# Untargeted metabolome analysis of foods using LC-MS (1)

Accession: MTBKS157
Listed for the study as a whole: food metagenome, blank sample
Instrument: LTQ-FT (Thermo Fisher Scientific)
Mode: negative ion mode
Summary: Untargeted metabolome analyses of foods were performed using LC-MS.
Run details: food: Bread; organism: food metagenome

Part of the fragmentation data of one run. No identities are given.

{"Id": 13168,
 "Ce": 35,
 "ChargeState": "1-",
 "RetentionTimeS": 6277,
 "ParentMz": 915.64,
 "mz_values": [486.30, 550.27, 565.93, 592.67, 659.87, 743.82, 754.14, 754.74, 835.82, 853.55, 854.30, 858.52, 864.52, 872.02, 896.82, 898.02, 899.10],
 "intensity_values": [79, 128, 123, 374, 136, 123, 376, 398, 72, 387, 159, 204, 164, 377, 101, 1000, 281]}

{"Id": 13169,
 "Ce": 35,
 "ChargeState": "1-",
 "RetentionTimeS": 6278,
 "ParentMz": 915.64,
 "mz_values": [327.32, 405.47, 506.71, 507.75, 519.76, 565.88, 570.33, 577.38, 591.37, 593.64, 607.28, 647.01, 693.75, 744.16, 755.47, 786.99, 814.41, 843.42, 857.81, 863.43, 873.03, 881.05, 889.94, 899.07, 899.99, 902.16],
 "intensity_values": [97, 160, 76, 750, 630, 453, 97, 297, 169, 212, 166, 184, 183, 373, 904, 919, 213, 220, 742, 112, 150, 88, 437, 1000, 293, 146]}

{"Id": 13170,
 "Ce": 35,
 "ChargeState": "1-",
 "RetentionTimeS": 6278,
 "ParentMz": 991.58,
 "mz_values": [277.45, 279.32, 295.32, 305.17, 379.30, 397.15, 415.29, 532.81, 581.31, 583.46, 659.26, 675.27, 677.16, 693.32, 790.81, 914.18, 928.94, 955.23],
 "intensity_values": [37, 42, 553, 67, 132, 1000, 310, 21, 24, 26, 206, 282, 466, 120, 22, 22, 45, 612]}

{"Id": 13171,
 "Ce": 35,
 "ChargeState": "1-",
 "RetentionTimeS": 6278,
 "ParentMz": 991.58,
 "mz_values": [279.20, 287.09, 295.19, 296.33, 379.19, 397.15, 398.27, 415.30, 416.37, 557.51, 583.28, 659.20, 660.30, 675.19, 676.56, 677.24, 678.17, 693.33, 948.00, 954.75, 955.35, 956.42, 963.72, 974.69],
 "intensity_values": [58, 44, 591, 72, 131, 1000, 146, 308, 46, 94, 32, 187, 60, 443, 177, 364, 138, 201, 24, 28, 654, 279, 22, 20]}

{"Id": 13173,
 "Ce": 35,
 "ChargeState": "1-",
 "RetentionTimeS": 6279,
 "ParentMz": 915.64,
 "mz_values": [296.26, 472.34, 518.43, 519.84, 538.67, 561.63, 570.65, 587.66, 604.56, 615.52, 619.53, 621.70, 659.62, 705.59, 708.10, 725.79, 754.13, 754.76, 762.45, 814.48, 872.10, 880.67, 886.37, 898.08, 899.21],
 "intensity_values": [141, 232, 64, 93, 118, 72, 112, 79, 164, 220, 87, 100, 93, 166, 322, 66, 1000, 215, 77, 94, 161, 54, 77, 202, 77]}

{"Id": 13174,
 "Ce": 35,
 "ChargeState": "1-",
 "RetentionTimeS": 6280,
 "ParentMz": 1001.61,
 "mz_values": [659.58, 745.34, 913.09, 957.76],
 "intensity_values": [489, 443, 477, 1000]}

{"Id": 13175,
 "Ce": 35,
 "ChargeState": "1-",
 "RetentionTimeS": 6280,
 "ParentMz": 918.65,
 "mz_values": [295.14, 311.41, 498.53, 624.79, 665.00, 766.84, 838.31, 839.88, 856.46, 860.73, 874.11, 884.78, 899.65, 900.82, 902.63],
 "intensity_values": [182, 445, 298, 249, 194, 260, 446, 363, 1000, 155, 515, 798, 721, 451, 363]}

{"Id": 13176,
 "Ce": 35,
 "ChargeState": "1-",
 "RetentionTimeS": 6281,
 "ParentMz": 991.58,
 "mz_values": [277.29, 279.28, 295.27, 305.03, 314.27, 379.16, 397.23, 415.16, 659.15, 675.16, 677.19, 693.32, 775.06, 806.06, 931.87, 954.62, 955.30],
 "intensity_values": [55, 90, 641, 97, 30, 148, 1000, 483, 221, 433, 566, 283, 23, 69, 37, 50, 830]}

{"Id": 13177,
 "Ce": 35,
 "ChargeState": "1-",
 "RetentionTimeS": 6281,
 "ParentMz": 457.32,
 "mz_values": [136.98, 173.13, 191.32, 199.29, 204.91, 219.95, 253.36, 261.14, 265.21, 268.49, 279.35, 283.42, 284.41, 285.37, 339.51, 342.37, 353.10, 365.55, 369.40, 371.26, 386.83, 387.81, 388.43, 389.44, 393.33, 396.43, 399.42, 415.40, 416.32, 417.48, 423.04, 425.65, 430.69, 440.43, 441.49, 443.71],
 "intensity_values": [89, 104, 35, 62, 235, 70, 37, 84, 75, 42, 86, 519, 1000, 322, 45, 252, 31, 96, 33, 58, 154, 311, 102, 223, 46, 103, 31, 558, 292, 156, 78, 43, 60, 138, 52, 54]}

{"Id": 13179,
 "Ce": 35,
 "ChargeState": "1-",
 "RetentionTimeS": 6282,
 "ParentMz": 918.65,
 "mz_values": [446.17, 533.48, 566.48, 589.72, 604.60, 608.18, 690.60, 805.55, 844.92, 859.15, 866.11, 900.70],
 "intensity_values": [266, 421, 234, 337, 193, 115, 503, 204, 113, 169, 78, 1000]}

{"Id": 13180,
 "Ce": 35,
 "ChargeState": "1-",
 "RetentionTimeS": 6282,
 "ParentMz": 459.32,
 "mz_values": [154.10, 191.08, 204.78, 219.14, 243.22, 279.44, 283.51, 284.31, 285.42, 332.51, 365.39, 366.56, 367.51, 368.42, 373.56, 379.30, 387.60, 388.52, 397.16, 414.99, 415.81, 416.56, 417.26, 420.20, 421.41, 423.68, 440.10, 440.95, 441.59, 443.78],
 "intensity_values": [33, 67, 89, 49, 33, 23, 366, 1000, 240, 93, 41, 61, 28, 69, 71, 128, 35, 197, 29, 211, 32, 74, 37, 52, 73, 25, 41, 46, 303, 77]}

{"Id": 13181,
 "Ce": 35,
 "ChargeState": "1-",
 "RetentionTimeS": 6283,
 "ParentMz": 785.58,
 "mz_values": [252.83, 329.28, 439.41, 440.36, 442.17, 454.13, 455.22, 456.14, 457.19, 473.52, 482.11, 599.47, 645.68, 714.98, 729.61, 739.89, 741.54, 748.63, 749.56, 750.84, 753.30],
 "intensity_values": [27, 21, 62, 41, 120, 820, 1000, 60, 112, 21, 35, 55, 23, 25, 42, 21, 60, 43, 580, 64, 61]}

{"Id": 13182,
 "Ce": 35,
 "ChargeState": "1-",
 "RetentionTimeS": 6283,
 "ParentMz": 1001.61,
 "mz_values": [871.41, 958.26, 982.65],
 "intensity_values": [399, 1000, 480]}

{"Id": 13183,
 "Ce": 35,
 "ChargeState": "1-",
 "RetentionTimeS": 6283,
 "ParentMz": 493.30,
 "mz_values": [240.93, 283.24, 385.36, 432.42, 433.30, 449.77, 450.38, 451.30, 457.30, 457.92, 459.50, 476.54, 477.46, 478.43, 480.42],
 "intensity_values": [85, 79, 49, 78, 82, 145, 231, 88, 464, 100, 312, 84, 1000, 119, 180]}

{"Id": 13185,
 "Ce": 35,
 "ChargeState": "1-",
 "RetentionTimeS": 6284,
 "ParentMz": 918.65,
 "mz_values": [636.71, 790.62, 820.88, 856.77, 860.50, 874.58, 883.05, 884.78, 901.04],
 "intensity_values": [427, 134, 175, 1000, 301, 120, 420, 786, 745]}

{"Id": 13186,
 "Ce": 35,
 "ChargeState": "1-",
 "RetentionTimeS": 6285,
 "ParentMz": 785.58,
 "mz_values": [243.10, 311.37, 327.22, 339.60, 357.10, 393.41, 403.33, 439.09, 440.39, 454.26, 455.28, 456.24, 457.22, 505.25, 588.87, 604.69, 620.48, 657.73, 661.55, 663.53, 677.51, 705.88, 713.57, 739.65, 749.45, 767.71],
 "intensity_values": [34, 54, 35, 21, 111, 39, 72, 98, 119, 741, 1000, 296, 480, 125, 69, 56, 23, 120, 55, 67, 149, 51, 77, 36, 513, 35]}

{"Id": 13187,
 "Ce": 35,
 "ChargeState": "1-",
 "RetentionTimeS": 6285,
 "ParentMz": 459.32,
 "mz_values": [204.87, 256.81, 278.87, 283.31, 284.33, 285.36, 322.98, 335.27, 342.33, 352.47, 366.42, 386.24, 388.39, 389.42, 390.47, 391.69, 396.40, 397.52, 398.34, 399.17, 403.34, 414.37, 415.42, 416.68, 417.53, 421.39, 422.12, 423.23, 427.40, 432.36, 440.34, 441.46, 442.29, 443.11, 453.35],
 "intensity_values": [497, 118, 76, 224, 1000, 458, 102, 108, 21, 51, 302, 129, 157, 96, 75, 116, 77, 77, 61, 62, 84, 117, 468, 215, 64, 185, 183, 73, 95, 50, 185, 134, 61, 54, 157]}

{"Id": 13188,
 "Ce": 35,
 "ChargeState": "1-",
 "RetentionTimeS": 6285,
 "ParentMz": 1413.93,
 "mz_values": [415.19, 416.28, 955.41, 956.37, 1035.75, 1320.54, 1357.33],
 "intensity_values": [194, 365, 1000, 707, 109, 282, 146]}

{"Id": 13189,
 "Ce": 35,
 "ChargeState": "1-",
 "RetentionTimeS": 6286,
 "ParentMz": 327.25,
 "mz_values": [255.30],
 "intensity_values": [1000]}

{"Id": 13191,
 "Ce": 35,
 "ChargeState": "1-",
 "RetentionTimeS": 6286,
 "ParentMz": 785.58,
 "mz_values": [272.29, 279.44, 326.55, 439.11, 442.34, 454.24, 455.23, 456.28, 457.20, 477.69, 529.30, 605.56, 617.56, 683.71, 709.52, 729.96, 731.95, 749.48, 767.27],
 "intensity_values": [54, 49, 62, 24, 27, 492, 1000, 149, 315, 55, 55, 95, 48, 32, 24, 31, 26, 371, 39]}

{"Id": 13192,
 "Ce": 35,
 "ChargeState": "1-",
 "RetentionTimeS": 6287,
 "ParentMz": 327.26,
 "mz_values": [255.25],
 "intensity_values": [1000]}

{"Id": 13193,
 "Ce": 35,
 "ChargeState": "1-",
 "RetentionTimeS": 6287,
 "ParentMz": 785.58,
 "mz_values": [419.16, 437.64, 438.84, 440.00, 454.22, 455.54, 456.37, 457.12, 458.26, 577.73, 583.43, 699.38, 701.69, 715.20, 748.53, 750.66],
 "intensity_values": [27, 23, 27, 36, 119, 185, 1000, 23, 161, 23, 22, 117, 22, 35, 64, 172]}

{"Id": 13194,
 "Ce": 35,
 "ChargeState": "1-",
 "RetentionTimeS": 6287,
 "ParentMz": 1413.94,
 "mz_values": [1057.46, 1136.41],
 "intensity_values": [1000, 717]}

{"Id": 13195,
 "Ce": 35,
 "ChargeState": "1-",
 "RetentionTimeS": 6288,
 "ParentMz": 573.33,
 "mz_values": [283.28, 453.28, 513.12, 519.41, 555.51],
 "intensity_values": [29, 1000, 127, 199, 36]}

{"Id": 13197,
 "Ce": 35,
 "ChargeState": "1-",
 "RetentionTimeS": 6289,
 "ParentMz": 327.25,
 "mz_values": [255.24],
 "intensity_values": [1000]}

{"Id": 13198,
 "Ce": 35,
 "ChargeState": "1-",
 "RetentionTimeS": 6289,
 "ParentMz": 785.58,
 "mz_values": [417.31, 419.48, 454.11, 455.46, 456.24, 458.30, 522.63, 596.63, 699.35, 711.09, 715.95, 738.86, 742.05, 748.64, 750.49],
 "intensity_values": [24, 21, 165, 125, 1000, 184, 37, 38, 88, 23, 95, 38, 24, 83, 217]}

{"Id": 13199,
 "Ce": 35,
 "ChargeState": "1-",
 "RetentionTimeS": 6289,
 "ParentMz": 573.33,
 "mz_values": [283.28, 453.25, 513.00, 519.44],
 "intensity_values": [27, 1000, 103, 97]}

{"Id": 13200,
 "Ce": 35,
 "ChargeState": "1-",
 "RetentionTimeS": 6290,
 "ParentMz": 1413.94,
 "mz_values": [457.46, 675.34, 953.16, 954.06],
 "intensity_values": [134, 522, 181, 1000]}

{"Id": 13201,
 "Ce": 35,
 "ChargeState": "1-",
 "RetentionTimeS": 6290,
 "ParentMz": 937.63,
 "mz_values": [283.29, 349.42, 379.17, 405.32, 479.36, 579.19, 763.40],
 "intensity_values": [24, 43, 32, 121, 1000, 147, 25]}

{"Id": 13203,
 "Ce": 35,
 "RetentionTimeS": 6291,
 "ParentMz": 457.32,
 "mz_values": [190.98, 283.26, 285.14, 337.33, 365.12],
 "intensity_values": [25, 1000, 28, 21, 72]}
